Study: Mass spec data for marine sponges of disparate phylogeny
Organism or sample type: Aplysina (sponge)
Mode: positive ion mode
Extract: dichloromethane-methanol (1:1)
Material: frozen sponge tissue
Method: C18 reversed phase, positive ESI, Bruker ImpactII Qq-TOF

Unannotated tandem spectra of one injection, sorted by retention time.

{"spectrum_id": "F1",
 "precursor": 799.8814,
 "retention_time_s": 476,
 "msms": {"102.055": 139, "117.078": 94, "144.102": 88, "294.879": 120, "408.970": 81, "437.007": 636, "438.010": 87, "439.005": 662, "440.008": 85, "441.004": 122, "462.986": 952, "463.989": 153, "464.984": 1000, "465.988": 130, "466.981": 191, "489.996": 89, "491.995": 83, "799.879": 555}}

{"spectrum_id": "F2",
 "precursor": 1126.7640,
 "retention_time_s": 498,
 "msms": {"376.259": 1000, "377.263": 225, "378.266": 28, "394.270": 36, "751.511": 243, "752.515": 120, "753.517": 27}}

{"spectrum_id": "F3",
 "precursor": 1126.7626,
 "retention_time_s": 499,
 "msms": {"376.259": 1000, "377.263": 231, "378.265": 30, "394.270": 39, "751.512": 230, "752.515": 116, "753.518": 25}}

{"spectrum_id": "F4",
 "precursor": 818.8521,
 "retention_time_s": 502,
 "msms": {"98.060": 426, "115.087": 127, "240.973": 159, "242.971": 149, "278.884": 68, "292.880": 441, "294.878": 1000, "295.882": 85, "296.876": 394, "321.889": 142, "330.860": 110, "332.858": 251, "334.856": 99, "446.937": 84, "477.960": 311, "479.958": 765, "480.961": 128, "481.956": 302}}

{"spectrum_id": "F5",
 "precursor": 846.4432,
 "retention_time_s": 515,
 "msms": {"107.086": 21, "111.044": 17, "119.085": 1000, "120.089": 101, "129.054": 56, "135.080": 352, "136.084": 34, "147.065": 54, "281.138": 125, "282.142": 17, "415.211": 863, "416.215": 220, "417.218": 37, "432.238": 432, "433.242": 121, "434.245": 18, "437.194": 294, "438.197": 82}}

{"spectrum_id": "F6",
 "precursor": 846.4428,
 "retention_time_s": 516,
 "msms": {"107.085": 20, "119.086": 1000, "120.089": 96, "129.055": 58, "133.065": 17, "135.080": 359, "136.084": 36, "147.065": 62, "281.139": 116, "282.142": 18, "415.212": 835, "416.215": 214, "417.218": 32, "432.238": 419, "433.242": 114, "434.244": 16, "437.194": 285, "438.198": 70}}

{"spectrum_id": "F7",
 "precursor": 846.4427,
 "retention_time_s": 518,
 "msms": {"107.086": 17, "111.044": 19, "119.085": 1000, "120.089": 101, "129.055": 52, "135.080": 350, "136.083": 28, "147.065": 62, "281.139": 118, "282.142": 16, "415.211": 810, "416.215": 212, "417.218": 35, "432.238": 403, "433.242": 104, "434.244": 21, "437.194": 280, "438.197": 71}}

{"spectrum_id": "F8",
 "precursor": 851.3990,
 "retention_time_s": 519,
 "msms": {"119.086": 100, "120.089": 29, "135.081": 33, "136.084": 10, "415.212": 50, "416.215": 58, "417.218": 15, "432.238": 19, "433.242": 24, "437.194": 1000, "438.197": 247, "439.200": 43}}

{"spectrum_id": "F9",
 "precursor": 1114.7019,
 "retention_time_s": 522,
 "msms": {"278.884": 109, "292.881": 484, "294.879": 1000, "296.877": 425, "319.875": 152, "405.912": 138, "416.909": 138, "418.906": 284, "420.905": 123, "436.935": 485, "438.933": 1000, "439.936": 143, "440.931": 442, "443.919": 102, "445.917": 201, "775.809": 124, "802.820": 179, "804.818": 108}}

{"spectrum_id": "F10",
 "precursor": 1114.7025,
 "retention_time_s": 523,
 "msms": {"278.884": 98, "292.881": 492, "294.879": 1000, "296.876": 431, "319.874": 140, "405.911": 138, "416.909": 131, "418.907": 275, "420.905": 99, "436.935": 464, "438.933": 993, "439.936": 144, "440.931": 411, "445.917": 218, "775.810": 125, "800.824": 111, "802.822": 188, "804.820": 108}}

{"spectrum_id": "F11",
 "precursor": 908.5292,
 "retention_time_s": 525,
 "msms": {"184.073": 1000, "185.076": 64, "494.324": 571, "495.328": 150, "496.330": 26}}

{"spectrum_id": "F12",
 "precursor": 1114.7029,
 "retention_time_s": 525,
 "msms": {"278.884": 98, "292.881": 477, "294.879": 1000, "296.876": 378, "319.874": 154, "405.911": 123, "416.908": 117, "418.906": 234, "420.905": 101, "436.934": 419, "438.932": 961, "439.936": 115, "440.931": 404, "445.917": 186, "775.810": 117, "800.821": 95, "802.821": 169, "804.819": 102}}

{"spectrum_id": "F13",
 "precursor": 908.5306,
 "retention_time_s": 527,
 "msms": {"104.108": 10, "184.073": 1000, "185.076": 63, "437.191": 10, "494.324": 542, "495.328": 152, "496.332": 22}}

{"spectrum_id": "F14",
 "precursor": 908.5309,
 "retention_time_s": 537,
 "msms": {"104.108": 335, "184.074": 455, "299.259": 66, "440.279": 140, "493.256": 51, "494.326": 1000, "495.330": 280}}

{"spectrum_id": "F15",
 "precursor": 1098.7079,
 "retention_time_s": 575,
 "msms": {"84.044": 108, "240.973": 86, "242.971": 78, "278.883": 106, "292.881": 287, "294.878": 554, "296.877": 200, "319.874": 147, "374.934": 96, "376.932": 212, "378.929": 92, "389.916": 112, "420.938": 419, "422.937": 1000, "423.940": 124, "424.936": 384, "429.921": 88, "741.803": 110}}

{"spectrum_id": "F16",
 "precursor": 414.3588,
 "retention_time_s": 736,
 "msms": {"85.029": 475, "414.358": 1000}}

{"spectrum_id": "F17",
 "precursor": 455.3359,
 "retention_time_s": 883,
 "msms": {"85.029": 582, "144.102": 40, "184.073": 29, "453.371": 27, "455.334": 1000}}

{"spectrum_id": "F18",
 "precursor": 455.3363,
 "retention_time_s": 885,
 "msms": {"85.029": 189, "144.102": 23, "184.074": 30, "453.373": 25, "455.334": 1000}}

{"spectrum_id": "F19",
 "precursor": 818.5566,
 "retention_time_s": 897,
 "msms": {"126.055": 39, "138.055": 43, "184.074": 1000, "185.077": 63, "204.087": 129, "818.554": 126}}

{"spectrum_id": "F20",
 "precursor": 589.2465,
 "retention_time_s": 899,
 "msms": {"435.383": 166, "460.225": 88, "505.222": 85, "529.224": 122, "530.229": 105, "533.255": 561, "534.259": 172, "589.243": 1000}}

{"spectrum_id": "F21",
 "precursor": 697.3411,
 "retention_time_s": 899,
 "msms": {"147.117": 52, "184.073": 31, "239.047": 34, "337.023": 180, "393.087": 248, "394.089": 54, "469.117": 49, "525.181": 248, "526.183": 77, "581.242": 565, "582.245": 178, "583.249": 30, "637.304": 1000, "638.308": 361, "639.309": 82, "659.286": 461, "660.291": 57, "697.335": 35}}

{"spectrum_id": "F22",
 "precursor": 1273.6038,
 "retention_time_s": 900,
 "msms": {"581.242": 122, "582.245": 38, "637.304": 1000, "637.492": 11, "638.308": 377, "639.310": 76, "640.311": 11, "1273.599": 133}}

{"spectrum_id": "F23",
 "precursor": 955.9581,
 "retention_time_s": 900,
 "msms": {"525.180": 21, "581.242": 271, "582.245": 93, "583.248": 17, "637.304": 1000, "638.307": 371, "639.310": 82, "640.314": 11}}

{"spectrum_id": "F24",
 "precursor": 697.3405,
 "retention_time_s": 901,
 "msms": {"147.117": 52, "239.046": 30, "295.108": 25, "337.023": 150, "393.086": 253, "394.090": 35, "469.117": 43, "525.180": 235, "526.182": 53, "581.242": 494, "582.244": 147, "583.247": 31, "637.304": 1000, "638.307": 337, "639.309": 66, "659.286": 329, "660.289": 39, "697.340": 23}}

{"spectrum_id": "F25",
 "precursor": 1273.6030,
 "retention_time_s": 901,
 "msms": {"581.242": 152, "582.245": 46, "637.304": 1000, "637.491": 13, "638.308": 428, "639.310": 94, "640.313": 14, "1273.598": 145}}

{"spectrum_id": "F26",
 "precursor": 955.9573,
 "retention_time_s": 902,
 "msms": {"525.179": 21, "581.242": 276, "582.245": 90, "583.248": 17, "637.304": 1000, "638.307": 367, "639.310": 85, "640.314": 12}}

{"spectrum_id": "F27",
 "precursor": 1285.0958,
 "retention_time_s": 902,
 "msms": {"581.242": 78, "582.246": 22, "637.304": 1000, "638.307": 339, "639.309": 75, "654.329": 40, "655.332": 20, "659.285": 409, "660.291": 126, "661.292": 29, "966.442": 17, "966.945": 21, "1273.601": 57, "1274.603": 43, "1275.607": 15}}

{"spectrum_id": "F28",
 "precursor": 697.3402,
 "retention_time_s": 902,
 "msms": {"147.117": 49, "239.046": 39, "337.023": 161, "393.086": 262, "394.090": 33, "469.116": 47, "525.180": 247, "526.183": 79, "581.242": 512, "582.245": 170, "583.249": 35, "637.304": 1000, "638.307": 368, "639.310": 64, "659.285": 365, "660.290": 52, "697.336": 29}}

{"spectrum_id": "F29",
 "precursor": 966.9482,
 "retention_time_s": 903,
 "msms": {"581.242": 303, "582.245": 86, "637.304": 1000, "638.308": 368, "639.311": 75, "654.330": 113, "655.334": 54, "659.286": 515, "660.290": 176, "661.294": 39, "966.946": 96}}

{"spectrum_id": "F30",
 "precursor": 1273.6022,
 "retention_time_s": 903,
 "msms": {"581.242": 137, "582.245": 43, "637.304": 1000, "637.492": 11, "638.307": 389, "639.310": 85, "640.312": 11, "1273.600": 120}}

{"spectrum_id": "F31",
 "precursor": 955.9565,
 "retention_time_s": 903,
 "msms": {"525.179": 20, "581.242": 280, "582.245": 87, "583.248": 18, "637.304": 1000, "638.308": 368, "639.311": 73, "640.314": 13}}

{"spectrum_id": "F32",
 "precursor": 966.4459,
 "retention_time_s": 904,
 "msms": {"581.242": 316, "582.244": 90, "637.305": 1000, "638.309": 363, "639.311": 75, "654.330": 148, "655.334": 50, "659.286": 494, "660.290": 176, "661.292": 37, "966.446": 75}}

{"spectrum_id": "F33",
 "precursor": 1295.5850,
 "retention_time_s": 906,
 "msms": {"637.305": 302, "638.308": 200, "639.311": 42, "654.331": 62, "655.336": 39, "659.286": 1000, "660.290": 329, "661.293": 63, "1295.582": 77}}

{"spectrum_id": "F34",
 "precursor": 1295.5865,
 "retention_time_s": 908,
 "msms": {"204.087": 32, "637.306": 269, "638.309": 160, "639.312": 48, "654.332": 61, "655.339": 43, "659.288": 1000, "660.290": 334, "661.294": 81, "1295.584": 57}}

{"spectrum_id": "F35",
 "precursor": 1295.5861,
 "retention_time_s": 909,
 "msms": {"637.306": 231, "638.308": 127, "654.333": 72, "655.336": 44, "659.288": 1000, "660.292": 322, "661.293": 69, "1295.583": 66}}

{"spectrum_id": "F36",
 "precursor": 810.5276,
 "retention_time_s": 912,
 "msms": {"86.097": 161, "146.981": 55, "184.073": 780, "204.086": 168, "627.459": 998, "628.464": 398, "629.465": 68, "751.450": 119, "752.457": 51, "810.524": 1000}}

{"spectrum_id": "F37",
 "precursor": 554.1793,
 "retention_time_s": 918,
 "msms": {"73.048": 157, "207.033": 195, "223.064": 670, "224.065": 116, "225.044": 226, "226.044": 48, "266.999": 171, "281.052": 216, "282.052": 64, "285.011": 134, "297.084": 140, "299.063": 182, "355.071": 267, "356.072": 73, "357.070": 49, "371.102": 1000, "372.103": 288, "373.100": 126}}

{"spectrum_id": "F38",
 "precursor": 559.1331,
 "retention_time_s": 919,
 "msms": {"73.048": 61, "223.065": 109, "224.066": 65, "225.045": 54, "225.063": 77, "283.049": 59, "301.060": 53, "357.069": 75, "371.103": 83, "372.101": 54, "373.100": 165, "374.099": 66, "559.131": 1000}}

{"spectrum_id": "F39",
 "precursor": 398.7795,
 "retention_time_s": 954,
 "msms": {"86.097": 145, "125.000": 129, "184.073": 1000, "185.077": 73, "336.328": 54, "371.256": 52, "398.777": 600}}

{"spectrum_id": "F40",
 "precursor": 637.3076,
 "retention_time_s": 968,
 "msms": {"147.118": 167, "260.992": 118, "337.025": 352, "393.087": 407, "394.091": 60, "536.540": 134, "537.543": 50, "637.307": 1000}}

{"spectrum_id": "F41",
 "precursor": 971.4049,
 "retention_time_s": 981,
 "msms": {"119.086": 50, "307.109": 26, "347.143": 37, "348.145": 31, "447.172": 57, "525.244": 104, "526.245": 87, "547.224": 54, "950.426": 62, "971.404": 1000}}

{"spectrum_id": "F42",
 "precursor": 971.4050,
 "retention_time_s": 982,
 "msms": {"119.086": 47, "184.072": 36, "307.109": 39, "447.170": 58, "525.238": 102, "526.245": 94, "547.222": 47, "950.421": 67, "971.400": 1000}}

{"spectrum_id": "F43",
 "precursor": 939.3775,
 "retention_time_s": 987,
 "msms": {"119.086": 42, "181.026": 42, "184.074": 69, "493.214": 58, "494.216": 69, "800.316": 25, "918.395": 126, "919.397": 62, "939.374": 1000}}

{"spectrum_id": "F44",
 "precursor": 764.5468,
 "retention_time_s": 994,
 "msms": {"86.097": 67, "125.000": 27, "146.982": 375, "184.073": 1000, "185.076": 77, "186.078": 18, "563.503": 65, "564.505": 23, "585.483": 51, "586.489": 19, "709.477": 18, "730.535": 34, "764.541": 120}}

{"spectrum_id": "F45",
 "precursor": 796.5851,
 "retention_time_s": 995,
 "msms": {"86.097": 29, "146.982": 127, "184.073": 1000, "185.076": 34, "535.508": 51, "536.537": 54, "634.516": 29, "794.564": 60, "796.583": 142}}

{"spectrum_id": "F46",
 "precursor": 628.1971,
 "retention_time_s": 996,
 "msms": {"73.047": 243, "149.045": 86, "207.032": 116, "223.063": 551, "224.064": 108, "225.043": 142, "266.999": 238, "281.051": 257, "285.009": 188, "297.082": 146, "299.062": 157, "355.069": 366, "356.069": 114, "371.100": 1000, "372.101": 342, "373.099": 197, "445.119": 208, "446.121": 91}}

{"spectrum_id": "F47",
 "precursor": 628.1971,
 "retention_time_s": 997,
 "msms": {"73.048": 220, "207.032": 103, "223.063": 519, "225.044": 112, "266.999": 219, "281.050": 250, "285.010": 166, "297.082": 153, "299.062": 178, "341.018": 98, "355.070": 355, "356.071": 124, "357.067": 77, "371.101": 1000, "372.101": 315, "373.099": 167, "445.119": 220, "446.121": 93}}

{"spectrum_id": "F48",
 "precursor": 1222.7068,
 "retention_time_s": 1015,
 "msms": {"119.086": 88, "337.958": 15, "338.342": 14, "649.211": 23, "689.242": 19, "767.287": 130, "768.293": 66, "769.294": 22, "807.319": 65, "808.323": 35, "885.365": 1000, "886.369": 595, "887.373": 156, "888.374": 27, "1222.698": 33}}

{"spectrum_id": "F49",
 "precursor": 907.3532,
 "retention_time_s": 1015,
 "msms": {"119.085": 97, "184.073": 36, "886.371": 75, "887.373": 38, "907.347": 1000}}

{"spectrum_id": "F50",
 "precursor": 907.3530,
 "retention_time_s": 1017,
 "msms": {"119.086": 88, "184.073": 51, "886.369": 71, "887.372": 64, "907.348": 1000}}

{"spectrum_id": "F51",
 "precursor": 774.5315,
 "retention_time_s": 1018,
 "msms": {"86.097": 30, "104.107": 10, "125.000": 29, "137.060": 46, "146.982": 12, "184.073": 1000, "185.076": 60, "203.178": 12, "231.175": 14, "249.185": 20, "277.179": 117, "278.183": 27, "307.299": 18, "351.215": 11, "437.324": 16, "772.584": 164, "774.527": 97}}

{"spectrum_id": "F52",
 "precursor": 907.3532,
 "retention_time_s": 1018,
 "msms": {"119.085": 67, "184.072": 84, "886.372": 71, "887.376": 40, "907.349": 1000}}

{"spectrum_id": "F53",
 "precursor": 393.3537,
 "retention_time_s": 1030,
 "msms": {"95.087": 125, "157.102": 513, "158.106": 45, "159.117": 177, "393.353": 1000}}

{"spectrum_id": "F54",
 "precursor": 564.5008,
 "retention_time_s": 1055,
 "msms": {"83.086": 48, "85.029": 434, "144.103": 77, "564.499": 1000}}

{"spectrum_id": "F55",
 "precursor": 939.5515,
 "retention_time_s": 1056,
 "msms": {"184.073": 98, "556.196": 1000, "557.199": 465, "558.197": 210, "559.201": 38, "569.205": 66, "570.209": 27, "574.207": 100, "575.209": 46, "587.215": 50, "588.219": 20, "597.198": 24, "629.226": 588, "630.228": 297, "631.228": 143, "632.229": 27, "661.250": 20, "939.548": 466}}

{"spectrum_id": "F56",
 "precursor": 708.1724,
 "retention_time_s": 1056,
 "msms": {"86.097": 39, "125.000": 41, "184.074": 1000, "185.077": 74, "204.043": 68, "223.063": 33, "224.065": 32, "225.061": 35, "357.068": 40, "371.103": 31, "372.103": 37, "373.099": 58, "374.100": 33, "536.542": 39, "704.526": 143, "705.527": 105, "706.534": 35, "708.171": 212}}

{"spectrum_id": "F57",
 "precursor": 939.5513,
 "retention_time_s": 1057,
 "msms": {"184.074": 97, "556.196": 1000, "557.199": 502, "558.197": 238, "559.199": 45, "569.203": 65, "570.205": 40, "574.206": 82, "575.211": 40, "587.215": 43, "588.220": 24, "597.202": 24, "629.225": 581, "630.228": 344, "631.227": 126, "632.227": 28, "661.252": 21, "939.548": 484}}

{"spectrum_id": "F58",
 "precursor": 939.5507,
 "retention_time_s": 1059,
 "msms": {"184.074": 80, "556.196": 1000, "557.199": 463, "558.198": 203, "559.198": 47, "569.205": 57, "570.209": 25, "574.206": 80, "575.211": 38, "576.209": 26, "587.215": 49, "597.199": 28, "629.225": 556, "630.228": 319, "631.226": 135, "632.228": 30, "661.252": 24, "939.548": 468}}

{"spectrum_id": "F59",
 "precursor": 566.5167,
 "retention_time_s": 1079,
 "msms": {"85.029": 514, "109.102": 55, "144.102": 66, "566.515": 1000}}

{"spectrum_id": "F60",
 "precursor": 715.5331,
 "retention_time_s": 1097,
 "msms": {"86.098": 29, "125.000": 23, "184.074": 1000, "185.077": 28, "321.167": 113, "322.171": 20, "715.528": 52}}

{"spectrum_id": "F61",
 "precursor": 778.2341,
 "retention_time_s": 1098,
 "msms": {"73.048": 271, "184.074": 1000, "223.064": 419, "267.000": 269, "281.052": 377, "285.010": 209, "297.082": 157, "299.062": 254, "341.019": 222, "355.070": 703, "356.072": 213, "357.069": 149, "359.029": 191, "371.102": 889, "372.102": 303, "373.100": 187, "445.121": 409, "446.121": 151}}

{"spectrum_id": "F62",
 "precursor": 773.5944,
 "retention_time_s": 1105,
 "msms": {"86.097": 30, "104.107": 11, "125.000": 32, "126.055": 21, "138.055": 45, "146.982": 15, "168.065": 23, "184.073": 1000, "185.077": 73, "186.078": 40, "204.087": 119, "570.546": 32, "571.550": 12, "769.559": 12, "770.562": 28, "771.566": 12, "773.587": 63}}

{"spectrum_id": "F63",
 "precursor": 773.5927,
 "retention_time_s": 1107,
 "msms": {"86.097": 32, "104.107": 23, "125.000": 36, "126.055": 17, "138.055": 31, "144.066": 11, "146.982": 14, "168.066": 16, "184.073": 1000, "185.077": 87, "186.077": 38, "204.087": 119, "570.545": 36, "571.548": 13, "769.558": 23, "770.560": 41, "771.562": 12, "773.587": 74}}

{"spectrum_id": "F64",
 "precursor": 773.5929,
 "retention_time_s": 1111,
 "msms": {"86.097": 35, "104.107": 17, "125.000": 30, "138.055": 17, "184.073": 1000, "185.077": 108, "186.077": 49, "204.087": 51, "769.556": 36, "770.559": 71, "771.564": 18, "773.587": 55}}

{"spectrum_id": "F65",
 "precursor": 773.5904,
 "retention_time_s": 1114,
 "msms": {"86.097": 29, "125.001": 34, "184.074": 1000, "185.077": 116, "186.077": 33, "204.087": 48, "769.554": 35, "770.562": 73, "771.563": 30, "773.589": 58}}

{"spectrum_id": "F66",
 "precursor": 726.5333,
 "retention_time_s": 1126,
 "msms": {"91.055": 27, "111.045": 44, "119.086": 1000, "120.089": 94, "129.055": 69, "133.065": 28, "135.081": 48, "184.073": 160, "681.472": 80, "682.476": 29, "726.531": 207}}

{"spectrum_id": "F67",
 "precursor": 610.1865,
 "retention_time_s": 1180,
 "msms": {"73.047": 622, "147.065": 376, "149.045": 329, "221.084": 606, "222.085": 127, "239.095": 254, "266.999": 377, "267.999": 100, "281.051": 396, "282.052": 108, "285.010": 360, "299.061": 296, "300.062": 80, "355.069": 1000, "356.070": 362, "357.067": 189, "400.985": 163, "610.183": 981}}

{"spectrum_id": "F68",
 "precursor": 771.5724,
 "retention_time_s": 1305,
 "msms": {"86.096": 73, "124.998": 33, "146.981": 236, "184.072": 1000, "185.076": 68, "509.490": 84, "510.494": 36, "767.534": 94, "768.544": 113, "769.548": 48, "771.570": 70}}

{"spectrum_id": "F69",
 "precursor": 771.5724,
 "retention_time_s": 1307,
 "msms": {"86.096": 57, "124.999": 28, "146.980": 130, "184.072": 1000, "185.075": 65, "509.490": 121, "510.494": 48, "767.535": 40, "768.544": 68, "769.551": 38, "771.570": 58}}

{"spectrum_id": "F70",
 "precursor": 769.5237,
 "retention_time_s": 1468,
 "msms": {"86.097": 41, "124.999": 27, "146.981": 55, "184.073": 1000, "185.076": 52, "509.493": 265, "510.496": 85, "766.539": 48, "767.544": 31}}

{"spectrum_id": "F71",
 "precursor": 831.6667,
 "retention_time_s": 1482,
 "msms": {"126.054": 152, "138.055": 309, "144.066": 45, "168.065": 157, "184.073": 430, "186.076": 185, "204.086": 1000, "205.090": 66, "369.336": 42, "628.586": 104, "629.591": 61}}

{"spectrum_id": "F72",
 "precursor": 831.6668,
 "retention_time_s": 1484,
 "msms": {"126.055": 188, "138.054": 315, "144.065": 74, "168.066": 178, "184.073": 517, "186.076": 234, "204.086": 1000, "205.089": 75, "628.591": 96, "629.590": 41}}

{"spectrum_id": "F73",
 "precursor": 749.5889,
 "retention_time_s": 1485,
 "msms": {"86.097": 34, "125.000": 39, "146.982": 17, "184.073": 1000, "185.076": 104, "186.078": 28, "745.557": 39, "746.561": 59, "747.566": 21, "749.588": 50}}
